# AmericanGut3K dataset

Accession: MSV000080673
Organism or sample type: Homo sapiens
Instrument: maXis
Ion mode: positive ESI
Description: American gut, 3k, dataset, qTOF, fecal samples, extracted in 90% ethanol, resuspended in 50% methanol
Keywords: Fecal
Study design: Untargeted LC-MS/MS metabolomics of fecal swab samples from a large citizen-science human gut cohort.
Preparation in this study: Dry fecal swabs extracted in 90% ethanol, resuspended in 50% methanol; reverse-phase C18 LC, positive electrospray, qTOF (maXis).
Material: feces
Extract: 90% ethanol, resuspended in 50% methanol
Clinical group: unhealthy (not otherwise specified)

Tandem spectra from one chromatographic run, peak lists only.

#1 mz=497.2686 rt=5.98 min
80.0551  170
121.0651  109
124.0400  126
131.0311  84
133.0876  148
144.0778  109
155.0110  109
155.1052  99
179.1385  96
213.1806  151
228.2022  111
232.1346  79
263.1505  123
265.1725  96
310.1438  81
317.2133  84
394.1406  81
437.2498  193
439.2578  96
494.7906  91
495.2683  173
497.2702  1000

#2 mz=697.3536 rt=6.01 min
101.0587  195
121.0989  76
133.0853  169
144.0723  71
199.1648  136
375.1987  79
395.2518  80
457.2639  162
458.2522  88
515.3010  168
517.2887  109
518.2847  88
575.3249  132
577.2901  207
578.3138  88
635.3275  221
636.3461  76
637.3161  288
638.3215  179
684.3887  72
694.3578  77
695.3636  1000

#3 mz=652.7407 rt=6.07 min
85.0998  239
87.0458  162
89.0586  433
102.0667  130
121.0632  116
133.0849  1000
146.0928  171
147.0784  120
166.0889  188
177.1110  362
188.1024  177
199.1227  181
221.1344  334
232.1266  224
243.1519  122
247.2053  171
291.2326  157
451.2298  132
647.0684  175
650.7476  326
651.0833  246
652.7321  700

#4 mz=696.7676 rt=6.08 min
89.0592  500
117.0685  187
121.0640  276
124.0807  174
133.0847  647
144.0777  173
177.1104  547
221.1364  256
247.2057  182
255.2097  270
291.2292  249
397.2328  215
457.2643  207
517.2748  318
576.3256  188
577.2994  477
637.3186  1000
638.3234  244
689.1100  207
694.7747  584
695.1118  453
696.7584  670

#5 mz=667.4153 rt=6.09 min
85.1007  216
89.0581  722
102.0662  153
117.0892  152
121.0642  195
127.1461  202
133.0851  966
144.0770  217
177.1106  749
199.1251  163
210.1187  193
221.1385  220
247.2047  215
276.1563  165
291.2329  239
407.2014  235
451.2276  194
659.7550  173
660.0870  157
665.4255  596
665.7580  797
667.4094  1000

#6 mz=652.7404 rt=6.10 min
85.0995  249
89.0582  662
133.0851  868
144.0766  138
146.0930  135
166.0910  148
177.1125  396
188.1032  210
221.1366  230
232.1317  182
243.1520  134
247.2043  173
265.1659  135
291.2303  166
495.2555  140
645.0725  139
645.4050  165
646.7286  135
649.4233  159
650.7476  612
651.0871  449
652.7324  1000

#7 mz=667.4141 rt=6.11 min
87.0426  297
89.0585  831
121.0633  323
124.0796  188
133.0856  1000
144.0785  312
146.0951  156
165.0918  160
166.0901  163
177.1115  723
188.1032  193
210.1151  185
221.1373  231
247.2039  406
291.2321  438
407.2086  260
451.2275  250
495.2552  156
660.0825  181
665.4261  288
665.7579  580
667.4105  915

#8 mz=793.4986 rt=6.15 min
87.0427  72
89.0587  233
121.0633  78
124.0800  64
133.0840  382
144.0772  63
165.0897  72
166.0897  62
175.0959  79
177.1117  173
221.1393  105
227.2000  178
243.1506  82
247.2072  182
291.2308  99
451.2299  67
495.2587  63
782.9857  85
789.5277  66
790.5459  92
790.9995  1000
791.4998  769

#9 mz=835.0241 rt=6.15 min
87.0427  40
89.0588  264
121.0643  107
131.0679  64
133.0849  320
144.0774  57
175.0959  44
177.1122  152
188.1026  40
221.1382  42
227.2003  1000
228.2031  139
243.1506  40
247.2055  161
265.1644  47
291.2332  133
407.2017  51
451.2291  38
495.2574  50
832.5455  234
833.0468  315
835.0248  502

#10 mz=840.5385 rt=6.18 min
89.0593  21
133.0843  31
177.1114  13
227.1997  44
228.2029  28
639.3578  20
836.5796  25
837.5026  90
837.5851  22
838.0058  79
838.5083  46
839.0012  26
840.5383  1000

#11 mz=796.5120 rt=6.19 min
89.0591  26
133.0854  28
177.1118  15
227.2000  34
228.2026  26
229.2061  18
595.3274  22
792.5587  22
793.4762  73
793.5631  16
793.9786  60
794.4801  45
794.9771  17
796.5123  1000

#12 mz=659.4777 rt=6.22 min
89.0589  58
133.0853  66
177.1114  33
221.1385  13
227.2003  1000
228.2037  156
229.2064  12
463.2512  17
641.4474  83
642.4507  25
659.4777  131

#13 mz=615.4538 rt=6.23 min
89.0589  47
133.0854  52
177.1117  24
227.2005  1000
228.2037  169
229.2058  12
419.2262  11
597.4208  112
598.4258  41
615.4518  114

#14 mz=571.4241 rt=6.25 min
89.0588  36
133.0854  48
177.1117  21
227.2006  1000
228.2038  139
229.2075  14
553.3951  136
554.3983  41
571.4260  83

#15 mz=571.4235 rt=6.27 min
89.0589  42
133.0849  42
177.1112  21
227.2002  1000
228.2037  154
229.2066  17
553.3951  151
554.3990  48
555.3989  12
571.4241  84

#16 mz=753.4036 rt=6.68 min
89.0574  114
102.0688  49
133.0848  76
166.0879  39
247.2095  44
307.2681  69
325.2774  91
453.2951  100
513.3228  62
514.3256  76
573.3438  48
633.3574  40
634.3622  53
691.3635  43
691.4008  61
693.3836  198
694.3962  86
749.4637  311
750.4718  410
751.4299  199
751.4808  193
753.4034  1000

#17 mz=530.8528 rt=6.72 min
89.0610  98
90.0628  43
117.0902  52
133.0862  191
177.1081  59
188.1037  48
192.1810  36
210.1165  55
221.1347  43
227.2027  36
255.2309  768
256.2382  255
275.1107  42
289.1592  49
293.2036  48
299.2613  36
303.1122  43
457.2799  98
522.3408  77
528.3828  49
529.2064  47
529.2991  1000

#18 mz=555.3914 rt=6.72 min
79.0536  19
89.0583  77
95.0865  23
105.0679  27
133.0831  42
177.1090  26
183.1731  28
227.2003  1000
228.2032  166
231.2088  33
255.2276  93
256.2331  42
257.2343  32
259.2471  24
437.7242  18
509.3638  24
513.3322  25
537.3597  29
544.3495  21
553.3046  68
553.3333  100
555.3898  128

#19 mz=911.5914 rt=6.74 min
89.0583  17
119.0828  7
133.0880  11
255.2332  115
256.2346  59
257.2344  6
669.3370  5
683.3944  7
684.3820  7
729.3897  8
849.4257  11
850.4193  6
907.4292  6
907.6425  78
908.5493  13
908.6415  41
909.3228  6
909.4453  61
909.5764  10
909.6362  12
910.0801  5
911.5931  1000

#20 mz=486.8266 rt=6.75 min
85.1002  38
89.0598  94
111.1182  25
133.0871  64
175.1487  27
177.1143  92
211.2031  69
221.1368  42
223.1448  24
232.1373  33
255.2308  1000
256.2076  29
256.2378  116
259.0762  49
293.2043  48
413.2513  146
413.2935  29
478.3154  29
483.8306  29
485.2738  351
485.3145  113
486.8254  58

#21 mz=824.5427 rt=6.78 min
255.2319  47
256.2357  26
257.2398  17
595.3314  23
820.5923  18
821.5908  13
824.5441  1000

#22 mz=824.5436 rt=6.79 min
255.2304  36
256.2331  27
257.2366  14
595.3300  23
820.5940  25
821.5963  12
824.5438  1000

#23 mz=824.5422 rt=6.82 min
255.2306  35
256.2344  26
595.3318  27
820.5894  15
821.5901  17
824.5442  1000

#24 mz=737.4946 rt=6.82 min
507.2772  12
735.4872  1000
737.4939  100

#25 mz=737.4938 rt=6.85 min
507.2784  10
735.4874  1000
737.4938  103

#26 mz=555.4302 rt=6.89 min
89.0592  27
133.0843  31
255.2315  1000
256.2350  180
257.2365  20
537.3985  150
538.4062  49
539.4048  12
555.4294  59

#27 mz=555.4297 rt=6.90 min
89.0586  27
133.0859  36
177.1119  11
255.2316  1000
256.2348  163
257.2386  18
537.4002  122
538.4058  41
555.4294  55

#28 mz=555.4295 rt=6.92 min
89.0584  37
133.0867  35
177.1119  15
255.2316  1000
256.2345  181
257.2388  19
331.1730  14
537.3988  141
538.4019  49
555.4300  70

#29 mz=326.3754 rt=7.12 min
95.0166  25
97.0993  19
123.1147  20
126.1323  17
151.1513  29
152.8852  17
161.1333  13
184.2005  14
186.2200  178
187.2161  18
284.2964  23
310.3130  16
324.3286  15
324.3651  16
326.3765  1000

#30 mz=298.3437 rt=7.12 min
81.0658  54
95.0866  67
179.1762  52
186.2239  213
209.1301  44
263.0923  65
265.0202  62
283.0371  62
296.2988  69
298.3463  1000

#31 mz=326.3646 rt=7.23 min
75.0415  216
109.1021  216
124.1109  208
155.1463  248
184.2054  256
186.2222  1000
199.1305  152
201.0885  232
203.1121  224
207.1706  192
245.1507  256
268.2624  152
279.1474  264
282.2859  208

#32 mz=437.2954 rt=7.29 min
89.0582  395
97.1019  144
98.9838  754
107.0879  132
133.0890  335
147.0953  204
151.0966  162
167.0724  269
176.0833  156
177.1037  138
236.2231  138
239.1459  150
251.1422  144
261.1667  186
317.2426  275
323.2065  168
377.2662  491
394.3474  186
418.8078  150
430.9687  174
435.3112  1000
435.3701  287

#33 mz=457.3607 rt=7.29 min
81.0689  429
83.0841  1000
135.1118  697
137.9803  554
144.0804  661
165.0942  464
166.1270  500
168.0811  411
177.0909  893
191.1023  500
205.1003  393
221.1179  679
231.1359  590
261.2701  447
290.1779  697
307.2724  429
328.8353  393
332.8411  429
413.3368  357
437.2862  393
441.3401  500
455.3206  554

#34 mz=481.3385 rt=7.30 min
80.0542  33
87.0428  61
89.0592  350
113.1285  35
123.1144  35
133.0853  267
149.0905  37
165.0915  36
175.0994  44
177.1086  148
185.0267  51
221.1372  125
227.2016  32
232.1675  40
239.2432  56
283.1718  44
283.2620  1000
284.2646  106
324.3040  40
327.2790  35
362.2392  47
479.3413  252

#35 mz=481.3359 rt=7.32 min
87.0439  26
89.0591  241
97.0647  33
102.0648  26
123.1240  35
124.0811  27
125.1043  26
131.0732  26
132.0705  29
133.0855  330
146.1006  26
177.1115  124
178.1133  56
199.1227  26
239.2345  50
269.2521  53
283.2035  28
283.2639  1000
284.2623  287
285.2689  83
479.1309  27
479.3290  124

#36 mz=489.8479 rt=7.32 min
89.0646  39
91.0730  41
117.1151  37
133.0847  128
134.0904  43
166.0884  54
171.1354  38
176.0986  62
188.1025  64
221.1413  54
239.2350  88
255.2347  91
272.1626  64
283.2621  1000
284.2591  76
285.2622  43
351.2284  37
385.3788  43
408.1970  41
410.9561  37
487.3214  43
488.2991  164

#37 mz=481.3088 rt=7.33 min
83.0847  20
85.1010  28
89.0591  193
97.1004  14
107.0690  14
109.0957  22
133.0848  142
155.0990  14
177.1122  137
199.1262  18
219.1255  15
221.1348  24
239.2363  41
240.2365  16
254.1426  12
283.2631  829
284.2649  141
285.2693  31
353.2136  12
371.3145  11
479.3304  42
481.3064  1000

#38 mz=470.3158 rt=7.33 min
83.0843  56
95.0877  39
97.1009  35
109.0996  56
118.0615  41
133.0894  53
166.0878  38
177.1197  34
210.1208  38
221.1398  72
232.2062  37
239.2363  95
254.1519  46
259.7581  37
279.2194  32
283.2637  1000
284.2637  202
285.2696  78
351.2031  37
371.2115  41
468.3055  33
468.7709  35

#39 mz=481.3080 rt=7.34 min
87.0406  15
89.0595  63
95.0816  23
97.1008  14
109.1024  23
123.1143  12
133.0855  122
155.1026  11
164.1067  9
177.1116  33
199.1269  15
239.2357  26
265.1694  12
283.1741  12
283.2622  569
283.9018  13
284.2660  96
327.2899  13
470.3120  17
470.8147  10
479.3333  18
481.3059  1000

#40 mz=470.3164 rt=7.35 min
89.0577  53
123.1189  47
133.0892  61
146.1793  40
172.9487  49
185.1573  49
188.1041  91
210.1162  181
239.2332  79
281.2430  45
283.2276  62
283.2631  1000
284.2677  427
285.2685  75
352.2146  52
437.2484  72
453.3298  86
459.2714  39
460.3002  44
468.3689  40
468.7811  45
470.3188  95

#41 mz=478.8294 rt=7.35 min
81.0542  25
81.0688  74
89.0595  172
95.0835  35
102.0691  33
123.1178  23
133.0847  95
155.1050  25
177.1127  65
179.1072  25
201.0232  20
203.1752  23
239.2375  56
243.1621  26
283.2002  24
283.2622  1000
284.2681  255
300.2223  27
320.1734  32
329.7315  31
351.1918  44
470.3184  45

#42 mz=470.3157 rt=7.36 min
89.0591  114
95.0831  44
100.0694  29
109.1011  39
126.0251  28
133.0818  146
155.1045  31
166.0871  63
177.1138  65
188.1027  27
199.0956  30
210.1124  29
232.1251  28
239.2349  37
282.1729  28
283.2633  1000
284.2654  194
310.0454  28
333.1876  35
351.2191  28
377.2190  39
470.3194  141

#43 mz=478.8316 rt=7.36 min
89.0585  78
95.0844  66
102.0662  27
133.0855  160
141.1590  24
144.0803  30
155.1465  36
159.0969  23
166.0903  73
172.9970  27
175.1495  25
177.1154  80
239.2356  46
251.9593  36
255.2356  83
283.2184  24
283.2617  1000
284.2672  154
351.1809  23
444.4233  29
470.3233  27
476.2807  25

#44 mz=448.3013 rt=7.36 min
85.0627  76
92.0776  69
97.0990  74
110.1002  74
117.0892  71
155.0986  71
166.0942  102
171.1403  204
172.1426  69
183.1742  71
239.2347  115
255.2046  71
255.2300  125
267.2640  76
283.2631  1000
283.3000  125
284.2631  125
307.7202  81
349.2240  74
357.7464  145
377.2044  74
427.2837  97

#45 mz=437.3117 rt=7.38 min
81.0675  62
83.0835  62
87.0429  41
89.0581  276
98.9848  101
109.1032  43
128.1171  41
131.0697  44
133.0852  140
151.1451  44
177.1129  136
199.1302  56
199.1715  51
239.2330  117
265.1697  48
283.2633  1000
284.2619  141
315.6603  40
318.2538  38
319.3017  36
434.7609  88
435.2509  52

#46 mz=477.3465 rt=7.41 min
87.0407  90
99.0754  74
111.1122  85
117.0494  69
117.0841  85
131.1049  77
132.0332  79
146.0934  79
169.1502  90
171.1402  85
177.1100  85
227.2050  82
239.2010  77
251.1567  103
255.2314  1000
256.2389  217
281.2869  69
283.2614  185
284.2667  196
327.2900  95
377.7491  69
379.0073  82

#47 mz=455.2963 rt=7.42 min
87.0424  64
120.0704  74
149.1249  83
150.1300  76
163.9217  49
165.0897  64
166.0830  76
171.1374  88
203.1803  71
276.2025  39
278.1982  69
283.2645  289
284.2655  49
333.3067  83
372.7181  59
396.7357  71
453.3194  64
455.2995  1000

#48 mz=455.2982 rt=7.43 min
167.0650  59
179.1088  38
191.1756  36
199.1732  63
275.2701  61
333.2836  34
395.2391  65
396.2255  59
412.2354  38
435.2943  40
437.0922  44
439.2843  48
452.4031  34
453.2429  55
453.3334  53
455.2977  1000

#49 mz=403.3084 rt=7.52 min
87.0467  28
113.1295  34
120.0802  147
149.0639  32
165.0765  36
166.0856  78
179.1081  38
205.0838  38
210.1397  34
255.2312  96
275.1669  31
283.2289  49
283.2632  1000
284.2701  166
401.2820  34
401.3810  26

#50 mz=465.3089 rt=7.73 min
83.0845  248
97.0977  198
127.1428  174
159.0995  256
165.0880  347
165.8086  190
166.1403  215
177.1240  215
189.1197  248
227.2134  240
239.1480  190
255.2313  372
289.2867  504
311.2867  215
329.1943  306
356.0743  174
403.3214  231
405.3033  1000
406.3060  578
427.3540  421
446.3753  198
459.2899  174

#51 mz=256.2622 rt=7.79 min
125.1221  63
135.1132  110
215.1686  78
225.8909  107
250.9082  110
256.2652  1000

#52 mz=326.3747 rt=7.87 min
97.1009  25
111.0800  26
135.1179  34
186.2174  123
242.1942  23
265.2603  35
271.1393  19
324.2269  38
326.3774  1000

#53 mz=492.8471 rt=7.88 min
81.0682  44
89.0591  265
133.0853  229
171.1411  126
175.0918  46
177.1116  128
178.1172  59
199.1625  39
210.8542  35
221.1384  68
239.1492  56
265.1625  33
267.2687  58
290.7041  36
297.2736  130
299.2980  39
310.8392  34
311.2937  1000
312.2973  187
313.3109  38
362.2226  34
458.3336  37

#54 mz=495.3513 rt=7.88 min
83.0836  27
85.1000  33
87.0433  61
89.0584  61
117.0941  29
131.0732  31
133.0851  260
134.0893  24
168.1088  27
177.1116  125
199.1222  21
219.1243  23
221.1359  81
227.1984  26
267.2644  29
311.2934  1000
312.2989  259
313.3096  36
397.2130  22
397.2400  24
459.2823  21
493.3512  22

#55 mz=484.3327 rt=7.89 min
81.0319  55
83.0878  75
95.0849  43
97.1004  59
117.0940  40
124.0850  53
166.0913  43
171.1338  43
173.1625  55
173.1947  44
205.1979  46
215.1852  43
267.2713  70
283.0636  55
311.2949  1000
312.2945  195
340.1982  44
351.2072  56
377.1815  46
421.2361  59
481.2605  47
481.5677  50

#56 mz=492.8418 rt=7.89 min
81.0695  33
89.0580  154
95.0686  24
98.1058  25
121.8837  24
133.0862  174
134.0814  39
137.1289  29
175.0938  49
177.1131  86
184.0714  25
221.1385  45
227.1961  49
267.2672  41
283.2642  32
297.2775  37
309.2783  35
311.1077  35
311.2939  1000
312.2971  178
313.3010  25
485.2978  26

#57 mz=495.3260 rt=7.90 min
87.0443  43
89.0587  155
109.1005  27
111.0730  19
117.0951  17
133.0847  264
155.1004  52
166.0943  18
171.1337  18
177.1100  105
199.1248  26
221.1360  32
227.2030  23
265.1683  24
267.2682  46
309.1935  29
311.2945  1000
312.2980  247
313.3030  52
362.2198  21
493.3467  18
495.3241  898

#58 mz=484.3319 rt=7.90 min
79.0201  44
87.0463  67
89.0607  78
95.0878  94
133.0794  42
166.0944  93
173.1536  48
177.1137  50
188.1029  54
210.1147  39
227.2017  66
267.2752  136
283.1776  36
299.7859  43
301.3477  38
311.2933  1000
312.2965  267
348.7656  40
464.4014  60
465.3562  43
481.2625  38
481.3484  71

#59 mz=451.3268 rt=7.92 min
85.0990  114
89.0586  157
123.0897  117
133.0855  336
169.1187  68
177.1068  188
227.2001  207
228.2052  65
263.0312  108
267.1597  49
267.2593  142
269.2695  96
283.2650  59
311.2912  1000
311.8063  83
312.3074  170
348.2032  86
381.2646  56
433.3523  49
448.3389  59
449.3032  62

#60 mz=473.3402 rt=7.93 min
89.0606  102
97.1012  40
117.0934  51
124.0827  48
131.0652  93
133.0840  59
151.1425  76
155.0952  36
173.1528  64
177.1115  286
231.1044  40
243.1467  47
251.0458  58
283.2581  71
309.1907  43
311.2935  1000
312.2971  184
313.2960  57
353.2178  46
401.2273  91
459.2832  40
471.3347  67
